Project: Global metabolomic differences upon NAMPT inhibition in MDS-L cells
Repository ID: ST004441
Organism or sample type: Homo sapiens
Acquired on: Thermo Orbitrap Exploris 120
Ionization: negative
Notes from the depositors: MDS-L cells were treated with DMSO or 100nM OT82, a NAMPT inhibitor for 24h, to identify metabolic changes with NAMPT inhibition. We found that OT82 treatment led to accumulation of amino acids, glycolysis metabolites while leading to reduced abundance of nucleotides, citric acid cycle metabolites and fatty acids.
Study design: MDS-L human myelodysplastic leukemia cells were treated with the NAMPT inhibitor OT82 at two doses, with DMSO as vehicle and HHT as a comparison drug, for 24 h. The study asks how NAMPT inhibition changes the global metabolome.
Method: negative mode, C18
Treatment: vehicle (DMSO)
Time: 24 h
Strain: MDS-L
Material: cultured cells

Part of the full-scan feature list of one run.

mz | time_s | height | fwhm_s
407.187 | 118 | 2.5e5 | 3
383.143 | 118 | 2.0e5 | 2
155.108 | 118 | 1.5e5 | 3
478.294 | 118 | 1.4e5 | 3
413.182 | 118 | 9.4e4 | 5
253.075 | 118 | 8.8e4 | 2
169.834 | 118 | 8.8e4 | 6
323.150 | 118 | 8.3e4 | 9
473.239 | 118 | 8.2e4 | 12
385.140 | 118 | 7.5e4 | 2
405.213 | 118 | 7.1e4 | 10
333.192 | 118 | 4.7e4 | 2
473.203 | 118 | 4.4e4 | 2
114.020 | 118 | 4.1e4 | 3
305.215 | 118 | 3.6e5 | 2
441.253 | 118 | 3.0e5 | 2
323.190 | 118 | 1.8e5 | 2
273.171 | 118 | 8.5e4 | 3
167.837 | 118 | 8.4e4 | 9
279.124 | 118 | 7.3e4 | 5
191.108 | 118 | 6.0e4 | 3
336.130 | 118 | 5.3e4 | 4
118.970 | 118 | 5.2e4 | 5
473.403 | 118 | 1.6e5 | 3
485.279 | 118 | 1.5e5 | 2
229.181 | 118 | 1.4e5 | 4
497.129 | 118 | 1.0e5 | 8
415.234 | 118 | 9.1e4 | 11
362.109 | 118 | 7.3e4 | 6
573.329 | 118 | 7.3e4 | 1
427.197 | 118 | 6.5e4 | 9
162.104 | 118 | 6.3e4 | 5
301.202 | 118 | 6.2e4 | 3
118.016 | 118 | 6.1e4 | 2
390.141 | 118 | 5.9e4 | 9
509.288 | 118 | 5.6e4 | 2
150.002 | 119 | 1.7e5 | 3
415.197 | 119 | 1.6e5 | 11
311.150 | 119 | 1.0e5 | 3
423.331 | 119 | 8.9e4 | 16
413.218 | 119 | 7.9e4 | 14
281.140 | 119 | 7.8e4 | 6
392.156 | 119 | 5.5e4 | 8
269.212 | 119 | 4.9e4 | 1
347.207 | 119 | 4.5e4 | 2
580.362 | 119 | 1.1e5 | 5
463.291 | 119 | 7.9e4 | 3
373.223 | 119 | 6.5e4 | 17
208.105 | 119 | 6.3e4 | 10
239.095 | 119 | 4.8e4 | 2
489.191 | 119 | 4.6e4 | 3
355.176 | 119 | 1.1e5 | 10
376.125 | 119 | 8.4e4 | 5
238.098 | 119 | 7.4e4 | 10
408.191 | 119 | 6.1e4 | 2
177.077 | 119 | 5.4e4 | 1
566.346 | 119 | 5.3e4 | 2
179.056 | 119 | 5.2e4 | 4
427.234 | 119 | 4.8e4 | 2
236.105 | 119 | 4.5e4 | 2
599.320 | 120 | 2.7e5 | 1
136.863 | 120 | 1.6e5 | 3
421.203 | 120 | 1.4e5 | 2
653.302 | 120 | 1.3e5 | 2
397.158 | 120 | 1.2e5 | 2
445.138 | 120 | 7.8e4 | 14
291.160 | 120 | 7.4e4 | 3
348.130 | 120 | 5.6e4 | 4
251.129 | 120 | 4.7e4 | 2
388.125 | 120 | 3.6e4 | 1
366.221 | 120 | 3.0e5 | 3
158.871 | 120 | 5.0e4 | 4
407.283 | 120 | 3.7e4 | 1
669.296 | 120 | 2.0e5 | 2
871.691 | 120 | 8.4e4 | 12
319.231 | 120 | 5.0e4 | 2
432.151 | 120 | 4.1e4 | 2
225.796 | 120 | 2.8e5 | 7
761.581 | 120 | 2.0e5 | 13
180.957 | 120 | 1.3e5 | 11
463.265 | 120 | 1.3e5 | 5
452.278 | 120 | 9.6e4 | 2
387.239 | 120 | 7.8e4 | 4
422.151 | 120 | 6.1e4 | 6
371.084 | 120 | 6.1e4 | 9
197.118 | 120 | 6.0e4 | 3
459.260 | 120 | 6.0e4 | 4
418.136 | 120 | 3.8e4 | 4
165.056 | 121 | 2.8e5 | 2
212.835 | 121 | 2.3e5 | 7
214.833 | 121 | 2.2e5 | 8
524.299 | 121 | 1.4e5 | 2
399.202 | 121 | 1.1e5 | 12
325.166 | 121 | 8.7e4 | 8
315.064 | 121 | 8.2e4 | 2
428.311 | 121 | 6.4e4 | 6
441.213 | 121 | 6.2e4 | 6
353.161 | 121 | 4.8e4 | 3
434.167 | 121 | 4.5e4 | 6
469.245 | 121 | 4.3e4 | 1
